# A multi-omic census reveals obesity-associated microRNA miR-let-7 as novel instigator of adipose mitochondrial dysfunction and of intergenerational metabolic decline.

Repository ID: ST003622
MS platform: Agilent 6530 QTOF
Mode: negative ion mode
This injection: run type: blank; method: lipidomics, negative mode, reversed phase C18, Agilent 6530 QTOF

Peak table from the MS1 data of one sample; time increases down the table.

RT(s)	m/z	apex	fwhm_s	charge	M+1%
345	217.122	1.8e3	8	-	-
345	179.056	1.3e3	22	-	-
345	401.129	1.0e3	4	-	-
346	423.146	1.3e3	2	-	-
346	121.032	1.7e3	112	-	-
346	440.998	1.2e3	18	-	-
346	381.229	9.3e2	29	-	-
347	403.003	1.3e3	17	-	-
347	376.101	1.7e3	18	-	-
347	1135.708	1.5e3	6	1	76
347	284.266	1.2e3	34	-	-
347	234.978	1.2e3	12	-	-
348	171.098	1.5e3	11	-	-
348	98.940	1.2e3	21	-	-
348	482.150	1.2e3	114	-	-
349	401.134	1.3e3	44	-	-
349	280.981	9.4e2	5	-	-
349	220.999	1.1e3	3	-	-
349	520.908	9.5e2	4	-	-
350	159.076	1.3e3	10	-	-
350	269.086	1.1e3	4	-	-
350	423.137	1.1e3	2	-	-
350	297.242	9.4e2	7	-	-
350	288.024	9.2e2	6	-	-
350	202.032	9.2e2	6	-	-
351	203.025	1.3e3	2	-	-
351	397.228	1.1e3	10	-	-
351	311.170	1.0e3	5	-	-
351	301.002	9.9e2	8	-	-
351	375.176	9.5e2	34	-	-
351	341.108	1.7e3	12	-	-
352	240.975	1.1e3	8	-	-
352	485.007	1.0e3	52	-	-
352	409.307	1.3e3	6	-	-
352	157.084	1.1e3	15	-	-
353	241.216	1.3e3	31	-	-
353	146.971	1.0e3	12	-	-
353	217.165	1.0e3	10	-	-
353	291.197	1.6e3	49	-	-
353	269.090	1.1e3	2	-	-
353	397.224	1.1e3	12	-	-
354	283.034	1.7e3	10	-	-
354	280.977	1.1e3	11	-	-
354	146.968	1.1e3	5	-	-
355	792.859	9.8e2	52	-	-
355	118.969	9.6e2	18	-	-
355	155.000	1.6e3	11	-	-
355	269.244	1.4e3	4	-	-
355	867.004	9.2e2	95	-	-
356	673.429	1.2e3	5	1	48
356	523.004	1.0e3	17	-	-
356	219.004	1.2e3	5	-	-
357	448.999	1.3e3	35	-	-
357	269.094	1.0e3	4	-	-
357	309.177	1.7e3	3	-	-
357	965.998	1.1e3	58	-	-
357	311.168	9.2e2	8	-	-
358	340.124	1.5e3	37	-	-
358	171.096	1.2e3	4	-	-
358	202.036	1.2e3	10	-	-
358	301.008	9.6e2	4	-	-
359	467.404	9.5e2	3	-	-
359	325.183	9.2e2	6	-	-
359	269.242	1.3e3	3	-	-
359	269.089	9.3e2	4	-	-
359	352.214	9.2e2	8	-	-
360	288.020	1.1e3	5	-	-
360	158.937	1.5e3	10	-	-
360	202.032	1.2e3	22	-	-
360	903.498	1.2e3	10	1	62
360	181.068	1.0e3	6	-	-
360	297.243	1.0e3	20	-	-
360	146.967	1.0e3	4	-	-
361	417.035	1.4e3	36	-	-
361	253.027	1.1e3	3	-	-
361	430.157	1.0e3	37	-	-
361	397.229	1.0e3	6	-	-
361	98.940	9.9e2	13	-	-
362	577.445	1.5e3	6	1	42
362	417.318	9.6e2	14	-	-
362	337.228	1.3e3	17	-	-
363	637.466	1.6e3	7	1	51
363	983.009	1.6e3	25	-	-
363	255.011	1.3e3	45	-	-
363	157.085	1.1e3	4	-	-
363	530.998	1.1e3	34	-	-
363	216.935	1.0e3	26	-	-
363	203.025	1.0e3	8	-	-
363	285.180	1.5e3	42	-	-
364	403.008	1.2e3	42	-	-
364	381.299	9.5e2	5	-	-
364	277.183	1.4e3	21	-	-
364	269.246	1.2e3	5	-	-
365	449.361	1.6e3	11	-	-
365	197.052	1.7e3	6	-	-
365	138.020	1.5e3	47	-	-
365	284.266	1.3e3	50	-	-
365	403.119	1.2e3	48	-	-
365	253.033	1.2e3	9	-	-
365	520.907	9.9e2	28	-	-
366	291.197	1.6e3	16	-	-
366	180.973	1.4e3	37	-	-
366	509.374	1.3e3	9	-	-
366	523.000	9.1e2	3	-	-
366	447.026	1.1e3	8	-	-
366	155.029	9.7e2	8	-	-
367	543.435	1.1e3	7	-	-
367	226.981	9.8e2	9	-	-
367	219.005	1.3e3	17	-	-
368	220.999	1.2e3	4	-	-
368	157.081	9.1e2	6	-	-
368	301.004	1.2e3	12	-	-
369	397.228	1.2e3	6	-	-
369	288.022	9.1e2	4	-	-
369	465.307	1.3e3	32	1	41
369	611.309	9.8e2	20	-	-
370	159.077	1.4e3	4	-	-
370	415.305	1.4e3	27	1	35
370	269.087	1.2e3	13	-	-
370	489.283	1.4e3	8	-	-
370	983.015	1.3e3	6	-	-
371	234.975	1.5e3	73	-	-
371	444.980	1.1e3	5	-	-
371	157.122	1.6e3	43	-	-
371	179.056	1.3e3	18	-	-
372	223.140	1.5e3	5	-	-
372	455.105	1.4e3	54	-	-
372	337.223	1.0e3	6	-	-
372	241.218	1.0e3	19	-	-
373	221.000	1.3e3	5	-	-
373	155.003	1.7e3	3	-	-
373	669.004	1.3e3	129	-	-
374	195.083	1.4e3	4	-	-
374	253.029	1.1e3	8	-	-
374	970.613	1.6e3	6	1	37
374	340.127	1.1e3	5	-	-
375	226.978	1.0e3	16	-	-
375	448.999	1.4e3	37	-	-
375	98.941	1.2e3	64	-	-
375	423.132	1.0e3	8	-	-
376	337.229	1.3e3	10	-	-
376	311.166	1.0e3	13	-	-
377	388.029	1.7e3	132	-	-
377	155.029	1.2e3	12	-	-
379	157.083	1.0e3	10	-	-
379	118.968	9.5e2	5	-	-
379	423.143	9.4e2	4	-	-
380	301.004	1.1e3	5	-	-
380	447.030	1.1e3	8	-	-
380	241.215	1.0e3	13	-	-
380	277.185	1.6e3	19	-	-
380	744.987	9.6e2	5	-	-
381	253.031	1.2e3	5	-	-
381	1191.770	1.1e3	7	1	81
381	403.010	1.0e3	3	-	-
381	441.000	1.3e3	30	-	-
381	523.002	1.1e3	19	-	-
381	365.031	9.3e2	4	-	-
382	873.021	1.0e3	14	-	-
382	155.000	1.5e3	4	-	-
382	382.012	1.3e3	32	-	-
382	546.017	1.0e3	57	-	-
382	352.211	9.6e2	22	-	-
383	247.168	1.6e3	7	-	-
383	300.009	1.4e3	52	-	-
383	745.001	1.1e3	14	-	-
383	202.035	9.5e2	2	-	-
383	401.136	1.3e3	8	-	-
383	195.992	1.1e3	39	-	-
384	291.193	1.7e3	5	-	-
384	219.004	1.3e3	28	-	-
384	181.067	1.1e3	7	-	-
385	181.071	1.4e3	26	-	-
385	179.057	1.1e3	3	-	-
385	463.375	1.1e3	17	-	-
385	403.126	1.1e3	4	-	-
385	423.138	1.1e3	6	-	-
385	240.977	1.1e3	25	-	-
386	269.245	1.6e3	13	-	-
386	301.000	1.2e3	6	-	-
386	444.980	1.2e3	4	-	-
386	481.425	1.4e3	15	-	-
386	447.025	1.1e3	2	-	-
386	626.569	1.0e3	13	-	-
386	216.936	9.5e2	13	-	-
387	277.181	1.2e3	6	-	-
387	531.439	1.1e3	4	-	-
387	226.980	1.1e3	3	-	-
387	567.008	9.6e2	48	-	-
387	504.999	1.3e3	90	-	-
387	253.030	1.1e3	6	-	-
388	613.003	1.4e3	59	-	-
388	180.973	1.4e3	13	-	-
388	340.122	1.3e3	12	-	-
388	301.005	1.1e3	2	-	-
388	485.008	1.0e3	17	-	-
389	154.998	1.4e3	4	-	-
389	157.083	9.8e2	3	-	-
390	181.071	1.2e3	5	-	-
390	202.034	1.2e3	3	-	-
390	381.294	9.6e2	6	-	-
391	487.375	1.4e3	11	-	-
391	220.999	1.3e3	19	-	-
391	118.970	1.0e3	13	-	-
391	751.006	9.9e2	44	-	-
392	335.037	1.2e3	5	-	-
392	520.908	9.2e2	17	-	-
393	489.279	1.5e3	32	-	-
393	121.034	1.4e3	11	-	-
393	288.022	1.3e3	14	-	-
393	305.160	1.2e3	6	-	-
393	269.089	1.1e3	8	-	-
393	430.157	9.8e2	3	-	-
393	375.176	9.8e2	11	-	-
393	563.461	9.7e2	5	-	-
393	185.078	9.0e2	5	-	-
394	146.969	1.3e3	14	-	-
394	397.223	1.1e3	4	-	-
394	159.112	9.5e2	11	-	-
395	223.141	1.5e3	2	-	-
395	159.078	1.5e3	5	-	-
395	423.144	1.0e3	3	-	-
395	511.347	9.1e2	10	-	-
395	744.992	1.2e3	29	-	-
395	157.084	1.0e3	6	-	-
396	362.984	1.3e3	22	-	-
396	234.975	1.2e3	26	-	-
396	269.240	1.2e3	4	-	-
396	309.174	1.7e3	18	-	-
396	311.167	1.0e3	9	-	-
397	240.979	1.1e3	11	-	-
398	441.000	1.3e3	19	-	-
398	241.216	1.2e3	19	-	-
398	531.442	9.9e2	9	-	-
398	239.001	9.6e2	6	-	-
398	321.006	9.5e2	8	-	-
398	155.000	1.4e3	8	-	-
399	160.975	1.8e3	80	-	-
399	444.984	1.4e3	68	-	-
399	203.028	1.3e3	8	-	-
399	203.100	9.2e2	12	-	-
399	283.031	1.7e3	4	-	-
399	195.085	1.3e3	7	-	-
399	701.019	1.1e3	111	-	-
400	983.008	1.3e3	42	-	-
400	499.034	9.9e2	19	-	-
400	375.178	9.4e2	15	-	-
400	335.033	1.4e3	65	-	-
401	146.972	1.2e3	19	-	-
401	277.185	1.5e3	7	-	-
401	202.033	1.2e3	13	-	-
401	269.246	1.2e3	8	-	-
401	470.031	1.2e3	107	-	-
401	297.244	1.1e3	22	-	-
402	417.035	1.3e3	17	-	-
402	255.013	1.2e3	8	-	-
402	430.154	1.1e3	20	-	-
402	269.091	1.1e3	5	-	-
402	365.031	1.1e3	26	-	-
402	195.993	9.9e2	5	-	-
403	423.133	1.1e3	3	-	-
403	118.969	1.0e3	3	-	-
403	216.934	9.2e2	15	-	-
405	285.181	1.6e3	31	-	-
405	806.992	9.9e2	30	-	-
405	301.007	1.0e3	26	-	-
405	325.181	9.6e2	10	-	-
406	179.058	1.5e3	21	-	-
406	321.000	1.3e3	5	-	-
406	701.023	1.1e3	17	-	-
406	305.213	1.6e3	22	-	-
406	280.979	1.2e3	30	-	-
406	401.131	1.0e3	12	-	-
406	155.028	9.7e2	8	-	-
407	238.999	1.0e3	9	-	-
407	958.970	9.6e2	26	-	-
408	269.243	1.4e3	8	-	-
408	552.034	1.1e3	98	-	-
409	171.099	1.5e3	35	-	-
409	455.110	1.1e3	5	-	-
409	219.008	1.1e3	4	-	-
409	526.985	9.7e2	5	-	-
409	203.028	1.2e3	3	-	-
409	195.992	1.0e3	14	-	-
409	477.393	9.5e2	5	-	-
410	423.140	1.0e3	9	-	-
410	602.976	9.9e2	34	-	-
410	219.004	1.4e3	12	-	-
410	226.980	1.2e3	29	-	-
410	297.081	1.1e3	26	-	-
411	666.602	1.5e3	9	1	53
411	121.031	1.5e3	16	-	-
411	523.002	1.3e3	23	-	-
411	403.118	1.2e3	43	-	-
411	285.184	1.2e3	4	-	-
411	284.267	1.0e3	16	-	-
412	367.001	9.4e2	5	-	-
412	269.240	1.2e3	5	-	-
412	477.389	1.0e3	15	-	-
413	415.306	1.4e3	80	-	-
413	269.086	1.0e3	6	-	-
413	417.039	9.9e2	3	-	-
413	115.039	9.2e2	26	-	-
413	403.124	9.2e2	4	-	-
413	179.056	1.2e3	12	-	-
413	159.111	1.0e3	5	-	-
414	623.570	1.4e3	7	-	-
414	180.971	9.9e2	4	-	-
414	341.109	1.4e3	10	-	-
414	409.310	1.2e3	85	-	-
414	797.036	9.6e2	51	-	-
414	605.002	9.3e2	29	-	-
415	309.176	1.7e3	4	-	-
415	223.182	1.0e3	12	-	-
415	158.938	1.8e3	28	-	-
415	240.098	1.0e3	5	-	-
415	649.011	9.1e2	18	-	-
416	337.230	1.3e3	46	-	-
416	202.033	1.1e3	2	-	-
416	695.545	1.1e3	13	-	-
416	485.004	9.9e2	5	-	-
416	567.009	9.3e2	21	-	-
417	269.090	1.4e3	12	-	-
417	216.936	9.4e2	27	-	-
417	283.038	1.6e3	4	-	-
417	474.401	1.2e3	28	-	-
417	401.134	1.2e3	14	-	-
417	983.002	1.1e3	3	-	-
417	417.320	1.1e3	45	-	-
418	403.006	1.4e3	50	-	-
418	581.393	1.2e3	14	-	-
418	441.002	1.1e3	4	-	-
418	362.986	1.1e3	5	-	-
418	321.006	1.4e3	15	-	-
419	489.281	1.4e3	43	-	-
419	240.976	1.0e3	18	-	-
419	352.212	1.0e3	49	-	-
419	417.039	9.2e2	4	-	-
419	292.017	9.1e2	5	-	-
420	489.277	1.3e3	7	-	-
420	695.003	1.3e3	40	-	-
420	309.172	1.7e3	4	1	34
420	157.122	1.6e3	74	-	-
420	118.968	1.0e3	7	-	-
421	297.085	1.0e3	15	-	-
422	608.989	1.0e3	11	-	-
423	455.101	1.1e3	20	-	-
423	160.059	1.1e3	9	-	-
423	378.099	1.0e3	18	-	-
423	983.008	1.4e3	27	-	-
423	138.020	1.2e3	18	-	-
423	269.087	1.1e3	6	-	-
423	181.072	1.1e3	7	-	-
424	146.968	1.5e3	14	-	-
424	347.147	9.1e2	30	-	-
424	341.111	1.7e3	11	-	-
424	444.986	1.3e3	8	-	-
424	321.002	1.2e3	4	-	-
424	138.022	1.2e3	6	-	-
425	223.140	1.7e3	3	-	-
425	785.006	1.5e3	117	-	-
425	155.028	1.1e3	7	-	-
425	301.006	9.5e2	10	-	-
425	269.245	1.6e3	21	-	-
425	340.124	1.3e3	63	-	-
425	482.153	1.2e3	7	-	-
425	203.101	9.2e2	14	-	-
426	409.403	1.3e3	17	-	-
426	455.107	9.3e2	7	-	-
427	716.593	1.3e3	7	1	74
427	180.973	1.3e3	23	-	-
427	159.107	1.0e3	18	-	-
427	397.221	9.6e2	3	-	-
427	226.982	9.5e2	7	-	-
427	225.995	9.1e2	6	-	-
427	794.611	1.5e3	9	-	-
427	867.007	1.1e3	99	-	-
427	608.992	9.9e2	39	-	-
427	409.306	9.0e2	3	-	-
428	280.980	1.5e3	11	-	-
428	526.987	1.0e3	41	-	-
428	255.012	1.0e3	9	-	-
428	202.034	1.2e3	4	-	-
428	686.998	9.6e2	10	-	-
429	238.997	1.2e3	3	-	-
429	795.619	9.1e2	11	-	-
430	401.139	1.0e3	5	-	-
430	159.076	1.6e3	8	-	-
430	277.183	1.6e3	33	-	-
430	269.091	1.2e3	5	-	-
430	138.022	1.1e3	4	-	-
430	142.114	1.0e3	9	-	-
430	365.032	9.4e2	8	-	-
431	253.033	1.0e3	4	-	-
431	423.134	1.1e3	5	-	-
431	226.978	1.1e3	9	-	-
431	397.225	1.1e3	12	-	-
431	157.084	1.0e3	14	-	-
432	223.140	1.7e3	3	-	-
432	1211.752	1.6e3	6	1	82
